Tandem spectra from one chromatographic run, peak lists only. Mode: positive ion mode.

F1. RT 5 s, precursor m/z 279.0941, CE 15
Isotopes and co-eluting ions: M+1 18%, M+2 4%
152.0610=9;153.0715=14;167.8241=6;171.0302=4;171.0374=5;172.0364=4;173.0486=7;183.0375=9;201.0474=100;201.2181=6;202.0510=12;220.7529=6;250.9782=8;257.9258=5;279.0960=65

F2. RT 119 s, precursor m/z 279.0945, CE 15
121.0228=5;146.1117=3;155.0865=5;170.0300=4;173.0509=9;201.0450=100;201.2306=6;201.2423=10;202.0446=8;202.0526=7;207.8226=7;279.0959=63

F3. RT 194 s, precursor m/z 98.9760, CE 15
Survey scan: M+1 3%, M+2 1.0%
53.7989=46;60.8326=44;78.1715=100;86.4895=54

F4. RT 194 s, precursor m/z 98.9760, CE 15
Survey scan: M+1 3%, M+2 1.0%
67.1958=98;72.4942=68;78.2928=100

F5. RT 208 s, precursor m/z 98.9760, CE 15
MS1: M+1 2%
97.8491=100

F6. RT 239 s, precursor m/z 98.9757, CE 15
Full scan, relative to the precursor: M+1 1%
59.1405=21;62.3613=39;94.8218=100

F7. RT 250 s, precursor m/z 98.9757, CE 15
58.6605=100;78.1635=40;91.1484=36

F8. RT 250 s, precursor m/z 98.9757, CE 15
58.9798=100

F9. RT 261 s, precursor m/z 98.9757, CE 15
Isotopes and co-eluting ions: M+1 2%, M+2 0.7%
51.6333=62;53.5075=100;80.7126=67

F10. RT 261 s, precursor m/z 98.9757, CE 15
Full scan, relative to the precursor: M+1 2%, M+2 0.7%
84.8126=100

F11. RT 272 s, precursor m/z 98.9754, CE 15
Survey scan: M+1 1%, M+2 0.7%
52.0768=100

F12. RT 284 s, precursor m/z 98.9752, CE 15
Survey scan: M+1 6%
95.2467=100

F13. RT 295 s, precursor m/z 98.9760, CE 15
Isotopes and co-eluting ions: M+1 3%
55.6021=35;57.8919=58;66.3328=32;70.0100=100;76.2780=39;86.7356=31

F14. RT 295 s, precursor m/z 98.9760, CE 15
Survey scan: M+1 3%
68.5453=89;89.6780=100

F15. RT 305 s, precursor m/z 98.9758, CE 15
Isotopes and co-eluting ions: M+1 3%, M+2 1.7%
50.5455=100;54.0960=79;77.7869=100;92.3386=49

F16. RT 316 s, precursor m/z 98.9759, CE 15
62.7582=63;69.7118=50;92.8463=100

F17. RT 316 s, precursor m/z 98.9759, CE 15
54.0983=100;54.9108=22

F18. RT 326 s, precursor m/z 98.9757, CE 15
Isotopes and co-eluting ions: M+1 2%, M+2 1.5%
65.2512=46;92.5982=100

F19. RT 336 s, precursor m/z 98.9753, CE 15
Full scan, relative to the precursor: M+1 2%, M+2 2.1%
51.7682=40;57.3809=92;62.9869=38;63.9817=32;77.6981=57;91.2966=100;94.9750=37

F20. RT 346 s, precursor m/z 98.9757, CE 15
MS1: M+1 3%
55.1110=100;68.4924=29;96.7768=38

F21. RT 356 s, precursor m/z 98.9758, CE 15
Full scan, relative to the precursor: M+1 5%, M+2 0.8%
54.2359=100;58.9659=23;66.6866=39;68.6430=63;69.9037=43;81.0462=52

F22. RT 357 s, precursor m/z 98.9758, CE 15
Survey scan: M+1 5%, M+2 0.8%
61.0992=93;90.6496=100

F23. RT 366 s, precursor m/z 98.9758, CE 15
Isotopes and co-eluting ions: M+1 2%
53.3944=49;65.4484=97;73.5549=49;75.8622=59;78.5799=100;92.9673=19

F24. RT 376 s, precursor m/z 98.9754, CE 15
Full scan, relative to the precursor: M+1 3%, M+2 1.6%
67.0100=100

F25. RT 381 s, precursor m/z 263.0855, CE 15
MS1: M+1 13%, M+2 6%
136.9876=81;164.1678=94;165.0371=84;200.1068=100

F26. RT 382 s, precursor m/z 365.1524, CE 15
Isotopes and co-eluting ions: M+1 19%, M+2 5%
60.9419=74;71.0493=19;77.0369=32;105.0346=100;128.0643=24;136.0643=35;142.0835=40;182.8158=22;184.0946=54;221.2231=40;224.0544=45;230.1614=35;263.0902=27;308.8889=55;365.1543=60

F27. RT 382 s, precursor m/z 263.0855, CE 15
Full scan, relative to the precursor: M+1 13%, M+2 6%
105.0327=63;118.0673=100;221.4941=72

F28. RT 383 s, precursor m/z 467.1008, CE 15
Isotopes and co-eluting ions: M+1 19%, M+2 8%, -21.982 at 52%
76.9985=13;118.9210=8;136.0552=9;136.0603=21;136.0645=15;149.9470=9;153.1032=13;232.0383=8;238.8804=11;257.8768=8;275.0837=86;307.0991=16;313.0623=14;313.9259=10;318.9709=10;322.9351=7;336.9417=6;340.9317=17;357.1189=31;369.1302=10;379.0524=11;388.1387=11;388.3472=32;389.1323=10;411.2772=7;424.9124=10;465.5131=12;467.1003=100

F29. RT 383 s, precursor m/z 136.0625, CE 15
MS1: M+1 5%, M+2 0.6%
50.3006=51;61.7596=37;119.0346=44;136.0631=100

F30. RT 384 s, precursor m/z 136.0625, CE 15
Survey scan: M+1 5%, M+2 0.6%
67.4653=69;118.8304=100

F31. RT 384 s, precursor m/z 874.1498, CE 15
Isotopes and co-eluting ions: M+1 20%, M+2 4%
105.0333=14;106.0372=4;136.0620=15;137.0650=3;165.0366=4;166.0389=2;184.0964=3;243.1166=3;263.0856=6;264.0890=6;330.0594=2;365.1522=67;366.1562=100;367.1510=40;367.1609=9;368.1473=3;368.1559=5;410.0251=4;428.0363=23;429.0396=10;430.0416=3;464.1323=2;872.1317=2;872.1529=7;874.1534=32

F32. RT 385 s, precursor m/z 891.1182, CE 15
105.0329=3;165.0389=3;243.1160=3;275.0828=13;285.0661=28;286.0673=3;312.0482=7;314.9659=2;330.0595=23;334.0297=9;365.1534=100;366.1533=5;366.1614=7;387.1319=11;428.0355=5;432.0055=4;450.0192=14;467.1015=21;468.1040=4;485.1116=27;501.0805=7;581.0430=4;812.0989=2;872.1553=2;891.1097=3

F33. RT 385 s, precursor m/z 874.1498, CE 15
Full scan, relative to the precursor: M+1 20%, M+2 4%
105.0337=14;106.0369=4;136.0625=15;137.0651=2;184.0973=5;243.1169=3;263.0854=7;264.0880=4;330.0602=2;365.1534=77;366.1563=100;367.1505=39;367.1587=14;368.1527=6;410.0270=3;428.0358=22;429.0401=12;430.0425=3;464.1312=3;874.1511=38

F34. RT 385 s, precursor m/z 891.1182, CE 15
105.0335=11;114.0373=3;165.0374=2;216.9872=3;263.0866=3;275.0836=16;285.0666=21;286.0732=3;312.0508=8;314.9635=5;330.0603=34;334.0293=11;347.1462=3;365.1538=100;366.1569=14;387.1373=11;428.0381=5;432.0041=4;450.0198=18;467.1038=29;468.1049=6;485.1108=22;501.0796=14;581.0458=5;749.3629=3;872.1495=5

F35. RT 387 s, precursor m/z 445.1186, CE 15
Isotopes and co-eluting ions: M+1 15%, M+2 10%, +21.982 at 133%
77.0400=11;88.0234=5;105.0334=41;105.0390=6;106.0372=5;114.0367=9;136.0624=100;137.0608=6;137.0667=9;142.0895=9;158.0454=8;165.0371=6;176.9944=5;261.1267=21;263.0869=6;271.7214=6;275.0805=14;275.0887=8;285.1111=6;312.0456=7;312.0544=13;314.9641=6;330.0612=11;334.0339=6;365.1493=15;371.1370=8;387.1346=6;392.2313=6

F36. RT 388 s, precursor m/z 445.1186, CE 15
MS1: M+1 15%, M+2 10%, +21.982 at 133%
105.0337=15;119.0372=8;136.0625=100;137.0639=6;142.0882=11;171.0565=9;187.0631=5;214.0735=7;236.2090=6;261.1272=15;262.1275=5;263.0910=5;264.3057=5;275.0825=37;285.0694=8;286.0754=8;296.9540=8;312.0544=5;330.0556=9;330.0642=10;331.0711=6;334.0317=7;365.1519=24;366.1607=7;387.1292=5;387.1421=5;428.0380=6;443.0740=5

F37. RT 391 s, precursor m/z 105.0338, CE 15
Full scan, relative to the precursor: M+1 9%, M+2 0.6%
61.0172=100

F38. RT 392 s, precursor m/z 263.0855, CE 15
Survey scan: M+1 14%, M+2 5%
78.5618=95;94.0309=100;136.0607=64

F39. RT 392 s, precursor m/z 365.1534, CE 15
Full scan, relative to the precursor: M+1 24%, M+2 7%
77.0392=8;105.0342=100;118.0043=13;123.0922=20;142.0870=59;153.1120=8;165.0366=7;184.0978=9;184.1031=23;210.0262=8;243.1217=11;251.9169=9;263.0843=14;265.0833=12;284.1159=12;360.4254=25;365.1487=54

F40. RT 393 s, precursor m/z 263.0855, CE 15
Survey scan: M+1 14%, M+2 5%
64.1021=70;108.9073=53;140.3379=60;191.0538=87;198.0635=100

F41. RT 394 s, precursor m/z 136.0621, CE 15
50.9321=88;54.9503=22;54.9947=36;58.9006=100;60.0819=48;60.9140=21;63.0756=31;63.8833=27;63.9069=48;73.9843=67;74.0414=41;80.8879=46;98.9770=98;99.9664=25;109.9974=49;114.0914=31;120.0705=73;122.0426=24

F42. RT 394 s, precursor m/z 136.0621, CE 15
62.0648=51;74.9650=93;98.9776=36;117.1142=58;117.8817=100

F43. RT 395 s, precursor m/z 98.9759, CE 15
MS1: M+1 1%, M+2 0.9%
51.9025=23;54.0036=27;55.9637=27;56.8896=48;57.9987=27;60.8872=32;60.9244=29;60.9571=36;62.9673=30;64.9891=100;64.9947=45;68.0528=47;71.1053=27;74.0866=80;77.0752=24;91.8823=55

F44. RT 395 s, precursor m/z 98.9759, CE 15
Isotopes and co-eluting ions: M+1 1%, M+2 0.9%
55.3027=47;62.3838=54;63.1413=79;72.5615=39;80.6137=100

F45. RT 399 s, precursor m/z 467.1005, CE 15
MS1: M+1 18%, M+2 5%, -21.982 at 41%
61.9237=43;74.0407=41;86.9435=72;126.8476=34;136.0577=33;159.0612=73;176.7823=34;178.0598=100;210.1999=34;228.2470=54;274.9055=34;275.0808=89;282.7013=30;333.9789=39;337.3373=42;343.1194=76;351.9759=70;372.4260=43;378.7126=38;387.3543=34;388.0371=30;389.8001=97;398.2162=34;424.0764=52;425.9075=37;427.3256=41;436.9208=41;443.0581=34

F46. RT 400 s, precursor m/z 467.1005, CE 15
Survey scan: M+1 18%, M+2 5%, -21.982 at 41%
136.0593=44;136.0652=41;142.9485=17;205.0204=15;261.1241=18;277.0687=23;285.0617=12;288.0640=35;322.9372=12;333.9431=48;334.9855=23;358.1125=19;358.1295=21;360.9736=13;387.1379=15;449.0393=14;450.3150=39;451.1606=19;452.9418=19;467.1054=100

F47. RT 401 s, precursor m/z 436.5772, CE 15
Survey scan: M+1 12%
72.0432=3;72.0460=3;77.0384=27;88.0227=5;99.0558=8;105.0340=45;114.0371=6;119.0357=3;124.0770=2;132.0500=6;136.0623=60;137.0645=3;141.0489=2;142.0882=6;165.0360=3;176.9941=3;184.0993=4;243.1165=8;261.1265=100;262.1298=21;263.0826=3;263.1180=3;263.1257=4;312.0483=3;330.0599=3;365.1539=3;410.0208=6;428.0335=13

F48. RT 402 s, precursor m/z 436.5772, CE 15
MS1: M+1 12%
72.0452=5;77.0392=17;88.0219=5;95.0466=4;105.0341=40;106.0369=4;114.0385=3;119.0358=4;124.0765=3;132.0497=4;136.0626=62;137.0646=3;142.0868=4;159.0594=3;175.0511=3;184.0994=6;243.1169=7;261.1273=100;262.1270=8;262.1335=6;263.0860=3;263.1253=4;263.1342=3;357.1465=3;365.1505=4;410.0237=3;428.0351=11;429.0371=3

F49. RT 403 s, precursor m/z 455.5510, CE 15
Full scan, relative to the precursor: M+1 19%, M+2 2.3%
59.0496=17;63.0745=33;77.0410=26;121.1597=19;130.1470=20;136.0625=100;136.9318=14;147.0746=34;158.0431=15;182.0549=15;184.0955=14;216.8994=33;278.1245=16;281.0811=16;310.8948=14;312.0481=14;312.6799=17;319.0430=14;323.3291=25;325.0114=18;330.0578=17;331.0803=26;387.0417=19;388.1363=14;399.0118=16;399.4122=24;410.5043=15;426.3388=15

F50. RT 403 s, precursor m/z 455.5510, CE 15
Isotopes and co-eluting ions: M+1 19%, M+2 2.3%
77.0369=11;105.0357=10;118.9220=14;119.0350=30;124.9391=12;136.0605=100;136.9284=39;136.9353=49;214.0713=10;216.8965=16;218.9029=11;220.9840=16;220.9903=20;240.9589=35;289.2063=12;303.0172=10;304.1330=13;305.9794=19;313.0561=10;330.0689=23;332.0638=11;337.0487=12;341.3121=21;351.0522=13;373.0812=17;378.8316=13;387.1346=11;397.3707=14

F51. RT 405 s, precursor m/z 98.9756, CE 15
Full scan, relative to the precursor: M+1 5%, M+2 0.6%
59.8961=22;60.0712=100;73.0644=28;81.8933=32;85.9031=21

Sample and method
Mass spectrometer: Waters SYNAPT G2-S
